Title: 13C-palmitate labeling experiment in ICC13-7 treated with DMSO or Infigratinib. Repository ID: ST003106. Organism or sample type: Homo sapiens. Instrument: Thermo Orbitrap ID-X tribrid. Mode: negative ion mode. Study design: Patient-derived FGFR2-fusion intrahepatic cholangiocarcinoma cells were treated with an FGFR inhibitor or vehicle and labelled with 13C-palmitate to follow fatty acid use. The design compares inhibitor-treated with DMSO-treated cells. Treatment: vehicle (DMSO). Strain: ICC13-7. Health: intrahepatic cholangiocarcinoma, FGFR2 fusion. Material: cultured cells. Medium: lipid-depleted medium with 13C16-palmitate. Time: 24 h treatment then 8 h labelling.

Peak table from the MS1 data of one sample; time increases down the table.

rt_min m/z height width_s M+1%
2.40 138.020 3.7e5 7 -
2.40 173.046 3.7e5 7 -
2.40 219.081 2.6e5 13 -
2.40 163.076 2.5e5 4 -
2.40 591.201 2.3e5 9 -
2.40 177.056 2.0e5 9 -
2.40 231.124 1.7e5 19 -
2.40 269.139 1.5e5 28 -
2.40 296.094 1.2e5 11 -
2.40 151.076 1.2e5 10 -
2.40 357.097 1.1e5 11 -
2.40 257.049 1.0e5 13 -
2.42 131.071 1.1e6 4 10
2.42 121.029 7.6e5 9 -
2.42 173.082 7.3e5 11 11
2.42 147.085 3.3e5 6 -
2.44 131.071 1.5e6 15 7
2.44 189.113 1.0e6 3 11
2.44 217.042 8.4e5 11 13
2.44 147.066 6.6e5 6 -
2.44 151.040 6.1e5 6 9
2.44 257.176 3.0e5 13 -
2.44 141.092 2.3e5 4 -
2.44 176.113 1.5e5 15 -
2.44 213.023 1.4e5 11 -
2.44 105.071 1.1e5 4 -
2.44 164.035 1.0e5 5 -
2.44 136.017 1.0e5 9 -
2.44 296.096 9.7e4 9 -
2.45 185.082 1.4e6 10 -
2.45 187.134 8.6e5 24 -
2.45 192.981 8.5e5 4 -
2.45 173.118 6.0e5 6 -
2.45 131.072 5.7e5 4 -
2.45 187.061 3.8e5 10 6
2.45 171.066 3.6e5 17 -
2.47 129.092 1.4e6 4 -
2.47 76.970 1.2e6 26 -
2.47 179.035 1.1e6 11 -
2.47 140.010 5.2e5 11 -
2.47 196.106 2.1e5 6 -
2.47 291.145 1.6e5 15 -
2.47 113.061 1.3e5 5 -
2.47 157.123 1.3e5 6 -
2.47 271.065 1.2e5 6 -
2.47 175.087 9.8e4 6 -
2.49 169.087 1.0e6 6 -
2.49 145.087 6.5e5 7 -
2.49 143.108 6.4e5 6 -
2.49 170.068 4.4e5 9 -
2.51 189.113 1.3e6 4 -
2.51 183.103 9.9e5 4 -
2.51 159.103 9.7e5 6 -
2.51 121.029 7.8e5 4 -
2.51 251.071 5.5e5 9 -
2.51 85.030 5.3e5 11 -
2.51 151.040 4.8e5 4 11
2.51 192.981 3.5e5 4 -
2.51 141.056 2.9e5 10 -
2.51 229.054 2.0e5 15 -
2.51 141.092 2.0e5 8 -
2.51 147.066 1.8e5 17 -
2.51 297.101 1.4e5 15 -
2.51 205.043 1.4e5 24 -
2.51 100.986 1.3e5 7 -
2.52 129.092 1.4e6 6 -
2.52 175.043 1.2e6 12 9
2.52 161.082 3.8e5 13 7
2.52 158.090 3.3e5 6 -
2.52 141.924 2.7e5 6 -
2.52 197.118 2.5e5 28 -
2.52 175.098 2.3e5 9 -
2.52 113.061 2.3e5 6 -
2.52 184.991 1.3e5 6 -
2.52 184.110 1.2e5 13 34
2.55 228.161 1.5e6 9 10
2.55 199.098 1.1e6 11 -
2.55 117.929 5.5e5 6 -
2.55 243.124 2.9e5 17 -
2.55 181.087 2.2e5 9 10
2.55 187.061 2.0e5 6 -
2.55 127.076 1.8e5 6 -
2.55 339.145 1.5e5 13 -
2.55 135.045 1.4e5 3 -
2.55 313.129 1.1e5 13 -
2.55 225.077 1.0e5 19 -
2.55 183.066 1.0e5 11 -
2.56 185.082 1.1e6 9 12
2.56 134.895 1.1e6 7 -
2.56 159.066 1.0e6 6 -
2.56 153.023 6.0e5 7 -
2.56 137.025 3.7e5 4 -
2.56 181.027 1.4e5 6 -
2.56 103.040 1.2e5 13 -
2.56 125.061 1.1e5 9 -
2.58 185.118 5.1e5 17 -
2.58 206.082 3.9e5 11 -
2.58 99.082 2.2e5 11 -
2.58 202.108 2.1e5 13 -
2.58 208.089 2.0e5 11 -
2.60 135.045 7.6e5 8 7
2.60 129.092 4.0e5 4 -
2.60 171.066 2.6e5 10 -
2.60 127.076 2.0e5 13 -
2.62 195.103 4.7e5 7 -
2.62 130.087 2.5e5 9 -
2.62 194.906 1.8e5 28 -
2.62 237.134 1.3e5 13 -
2.62 243.033 1.2e5 11 -
2.62 206.997 9.9e4 9 -
2.63 129.056 1.1e6 9 -
2.63 115.040 7.4e5 13 -
2.63 134.895 4.9e5 6 -
2.66 178.087 2.1e5 9 9
2.66 305.116 2.0e5 15 -
2.66 181.087 1.7e5 8 -
2.66 170.068 1.5e5 11 -
2.66 97.066 1.5e5 11 -
2.66 200.101 1.2e5 17 -
2.67 172.098 1.5e6 9 15
2.67 174.105 1.3e6 9 4
2.67 157.123 8.5e5 7 -
2.67 121.029 4.5e5 7 -
2.67 117.929 4.5e5 20 -
2.67 185.082 3.8e5 10 -
2.67 155.071 1.8e5 4 13
2.69 185.118 1.5e6 11 9
2.69 124.991 1.4e6 8 2
2.69 156.996 9.2e5 6 5
2.69 181.123 1.9e5 8 -
2.69 216.854 1.3e5 31 -
2.69 73.030 1.1e5 24 -
2.71 131.072 1.5e6 4 11
2.71 134.895 1.1e6 20 -
2.71 128.933 8.8e5 4 3
2.71 169.087 7.7e5 15 -
2.71 114.031 5.5e5 5 4
2.71 171.067 4.6e5 7 12
2.71 171.114 2.2e5 10 10
2.71 136.892 1.9e5 5 -
2.71 137.025 1.3e5 9 -
2.73 145.087 8.6e5 15 -
2.73 171.066 7.3e5 9 8
2.73 195.103 2.6e5 6 -
2.73 155.071 2.3e5 11 -
2.73 125.024 2.3e5 7 -
2.73 205.981 2.1e5 11 -
2.73 137.091 1.6e5 3 -
2.73 103.076 1.5e5 4 -
2.73 128.018 1.1e5 5 -
2.74 173.118 8.7e5 7 -
2.74 157.087 6.7e5 15 -
2.74 157.124 6.6e5 7 19
2.74 129.056 5.4e5 5 -
2.74 171.103 4.0e5 9 -
2.74 129.092 3.0e5 7 -
2.74 117.929 2.1e5 10 -
2.74 153.023 1.9e5 9 -
2.74 193.108 1.4e5 12 -
2.76 128.933 1.5e6 7 2
2.76 171.066 1.1e6 12 6
2.76 82.946 8.3e5 9 -
2.76 84.943 4.4e5 9 -
2.76 185.082 4.3e5 15 -
2.76 296.100 3.0e5 20 -
2.76 103.076 2.8e5 7 -
2.76 203.093 2.5e5 69 -
2.76 273.128 2.4e5 11 -
2.78 157.051 9.0e5 8 10
2.78 143.071 5.9e5 4 -
2.78 175.043 5.0e5 11 -
2.80 117.056 1.6e6 5 4
2.80 354.052 1.6e6 15 8
2.80 115.051 1.2e6 3 6
2.80 128.018 1.1e6 10 3
2.80 204.034 9.8e5 15 8
2.80 87.045 7.7e5 11 -
2.80 159.103 7.0e5 3 -
2.80 133.051 3.8e5 8 -
2.80 355.045 3.8e5 13 17
2.80 115.078 2.0e5 9 -
2.80 147.030 1.7e5 3 -
2.80 169.018 1.7e5 12 -
2.80 220.029 1.3e5 9 -
2.80 118.927 1.2e5 42 -
2.80 198.513 1.1e5 17 -
2.80 219.124 1.1e5 17 -
2.80 228.096 1.0e5 18 -
2.80 229.018 9.9e4 11 -
2.81 158.082 3.0e5 12 -
2.84 212.075 9.6e5 69 -
2.84 214.145 7.8e5 11 12
2.84 153.023 3.0e5 9 -
2.84 103.040 3.0e5 4 6
2.84 169.123 2.3e5 24 10
2.84 153.982 2.3e5 6 -
2.84 155.108 2.1e5 5 -
2.84 75.009 2.0e5 9 -
2.84 249.023 1.4e5 11 -
2.84 135.045 1.2e5 8 -
2.84 125.061 1.1e5 8 -
2.84 229.039 1.0e5 9 -
2.85 143.071 1.6e6 17 -
2.85 115.051 1.3e6 4 5
2.85 159.103 1.3e6 4 7
2.85 143.108 6.6e5 11 -
2.85 176.021 5.7e5 9 22
2.85 147.030 3.3e5 6 3
2.85 167.071 1.4e5 9 -
2.85 141.056 1.2e5 17 -
2.87 157.123 1.3e6 21 7
2.87 227.093 1.0e6 13 -
2.87 145.087 7.8e5 7 -
2.87 71.050 4.1e5 11 -
2.87 117.929 3.4e5 7 -
2.87 103.040 3.0e5 10 6
2.87 183.103 2.1e5 10 -
2.87 114.934 2.1e5 48 -
2.87 135.945 1.7e5 27 -
2.87 145.051 1.4e5 9 -
2.87 206.049 1.4e5 11 -
2.87 85.004 1.1e5 13 -
2.89 187.098 6.2e5 28 -
2.89 159.066 6.0e5 9 -
2.89 115.051 5.7e5 7 -
2.89 175.098 4.1e5 25 11
2.89 187.061 2.7e5 15 -
2.89 141.924 2.6e5 26 -
2.89 153.092 1.2e5 11 -
2.89 195.041 1.0e5 9 -
2.91 76.970 1.6e6 11 -
2.91 171.103 1.0e6 9 11
2.91 147.066 3.0e5 7 9
2.91 149.001 1.9e5 3 -
2.91 155.071 1.7e5 11 -
2.91 215.038 1.7e5 9 -
2.91 115.078 1.5e5 9 -
2.91 202.054 1.5e5 24 -
2.91 242.103 1.4e5 11 -
2.91 242.013 1.3e5 11 -
2.91 160.100 1.3e5 14 -
2.91 75.990 1.1e5 9 -
2.91 157.037 1.1e5 11 -
2.92 175.043 1.3e6 22 -
2.92 172.007 1.8e5 7 -
2.95 93.001 6.8e5 9 -
2.95 117.929 4.9e5 28 -
2.95 192.061 3.8e5 9 5
2.95 155.108 3.0e5 12 11
2.95 163.060 2.8e5 12 19
2.95 126.002 1.6e5 3 -
2.95 153.023 1.5e5 7 11
2.95 127.076 1.1e5 10 -
2.96 190.054 1.1e6 10 9
2.96 149.001 4.4e5 8 -
2.96 135.945 1.0e5 7 -
2.98 147.066 2.7e5 8 10
2.98 169.992 2.1e5 7 7
2.98 183.012 2.0e5 4 -
2.98 126.002 1.6e5 7 -
2.98 135.895 1.5e5 11 -
2.98 101.024 1.3e5 9 -
2.98 179.012 1.3e5 9 -
2.98 108.045 9.7e4 8 -
3.00 116.929 1.7e6 4 -
3.00 121.029 9.5e5 4 6
3.00 134.895 5.5e5 4 -
3.00 143.071 4.4e5 9 -
3.00 136.892 4.0e5 39 -
3.00 128.018 1.6e5 5 -
3.02 149.987 1.1e6 5 -
3.02 281.938 5.1e5 13 12
3.02 99.045 3.6e5 13 -
3.02 182.010 2.4e5 4 -
3.02 173.118 2.3e5 7 -
3.02 272.136 1.5e5 13 -
3.02 198.036 1.3e5 17 -
3.02 182.008 1.0e5 4 -
3.03 183.016 1.6e6 11 2
3.03 134.895 1.3e6 11 -
3.03 117.056 6.4e5 9 -
3.03 131.072 5.0e5 7 -
3.03 183.012 2.7e5 9 -
3.03 126.936 1.9e5 9 -
3.03 163.060 1.7e5 5 -
3.03 173.082 1.7e5 5 -
3.06 149.987 8.6e5 4 -
3.06 157.123 5.3e5 16 -
3.06 185.118 4.4e5 4 -
3.06 261.134 1.9e5 17 -
3.06 365.033 1.2e5 9 -
3.06 153.023 1.2e5 17 -
3.06 85.041 1.1e5 9 -
3.07 172.098 2.4e5 5 -
3.07 113.024 1.9e5 10 8
3.09 101.061 1.4e6 9 -
3.09 146.084 2.2e5 12 -
3.09 173.118 1.7e5 11 -
3.09 187.061 1.6e5 10 -
3.09 133.992 9.9e4 4 -
3.11 145.051 1.7e5 5 -
3.11 171.067 1.0e5 5 -
3.13 143.071 4.3e5 9 -
3.13 149.987 4.3e5 8 -
3.13 128.018 1.8e5 13 -
3.13 116.930 1.1e5 11 -
3.13 118.059 1.0e5 11 -
3.14 175.043 1.2e6 15 -
3.14 134.895 9.8e5 9 -
3.14 185.118 5.4e5 12 -
3.14 133.992 3.2e5 8 -
3.14 141.924 1.8e5 13 -
3.14 158.082 1.1e5 11 -
3.14 151.088 1.0e5 6 -
3.16 143.108 2.2e5 11 -
3.16 85.066 2.0e5 13 -
3.16 111.045 1.5e5 11 -
3.16 135.895 1.2e5 22 -
3.18 115.076 8.8e5 4 -
3.18 131.071 5.2e5 14 -
3.18 145.051 4.6e5 6 -
3.18 141.092 3.2e5 18 -
3.18 158.082 2.1e5 27 -
3.20 101.061 4.7e5 5 -
3.20 248.023 4.0e5 11 -
3.21 159.066 4.4e5 13 -
3.21 136.991 1.6e5 6 -
3.21 127.040 1.2e5 4 -
3.24 172.062 1.4e6 3 7
3.24 115.076 7.1e5 7 -
3.24 187.098 3.8e5 7 -
3.24 198.036 3.3e5 7 -
3.24 121.031 3.2e5 8 -
3.24 309.171 2.3e5 22 20
3.24 121.028 2.2e5 7 -
3.24 161.090 1.9e5 6 18
3.24 177.023 1.7e5 6 -
3.24 121.031 1.4e5 8 -
3.24 178.075 1.1e5 5 -
3.24 194.906 1.1e5 9 -
3.25 159.103 7.1e5 7 -
3.25 157.051 6.5e5 13 -
3.25 169.018 4.2e5 7 4
3.25 134.895 3.8e5 4 -
3.25 143.071 1.7e5 4 -
3.27 76.970 1.4e6 22 -
3.27 172.062 1.2e6 7 8
3.27 200.129 2.9e5 11 -
3.27 241.073 2.4e5 18 -
3.27 99.009 2.1e5 9 12
3.27 171.066 2.0e5 13 -
3.27 186.063 1.5e5 7 -
3.27 354.052 1.2e5 11 -
3.29 157.123 4.4e5 9 -
3.29 134.895 4.4e5 7 -
3.29 157.051 3.0e5 9 -
3.29 147.066 2.9e5 14 -
3.29 157.087 2.0e5 15 -
3.29 161.082 2.0e5 20 8
3.29 143.035 1.5e5 14 9
3.31 175.043 1.1e6 5 -
3.31 159.066 4.5e5 4 -
3.31 145.051 4.4e5 28 -
3.31 188.093 3.8e5 4 -
3.31 209.046 3.2e5 11 -
3.31 127.076 3.1e5 10 -
3.31 371.059 2.8e5 15 -
3.31 141.092 2.2e5 15 12
3.31 176.039 1.3e5 3 -
3.31 144.067 1.2e5 3 -
3.32 182.013 1.6e6 7 15
3.32 178.051 8.1e5 7 -
3.32 175.043 2.1e5 4 -
3.35 234.081 1.4e6 11 -
3.35 146.028 8.2e5 6 6
3.35 84.951 5.6e5 9 -
3.35 174.023 4.1e5 8 -
3.35 79.957 2.0e5 11 -
3.35 155.108 1.4e5 19 -
3.35 96.970 1.2e5 59 -
3.35 243.146 1.2e5 9 -
3.35 212.002 1.0e5 9 -
3.38 186.063 1.7e6 7 -
3.38 117.056 1.5e6 3 -
3.38 176.039 7.7e5 6 4
3.38 127.076 7.5e5 8 7
3.38 236.087 6.8e5 11 -
3.38 157.051 5.1e5 9 -
3.38 101.061 3.7e5 17 -
3.38 144.030 3.1e5 7 -
3.38 192.034 2.7e5 16 -
3.38 259.076 2.4e5 7 -
3.38 128.018 2.0e5 12 -
3.38 185.118 1.9e5 6 -
3.38 172.062 1.9e5 9 -
3.38 149.987 1.7e5 8 -
3.38 169.098 1.4e5 13 -
3.38 137.072 1.3e5 7 -
3.38 176.056 1.3e5 7 -
3.38 229.108 1.3e5 18 -
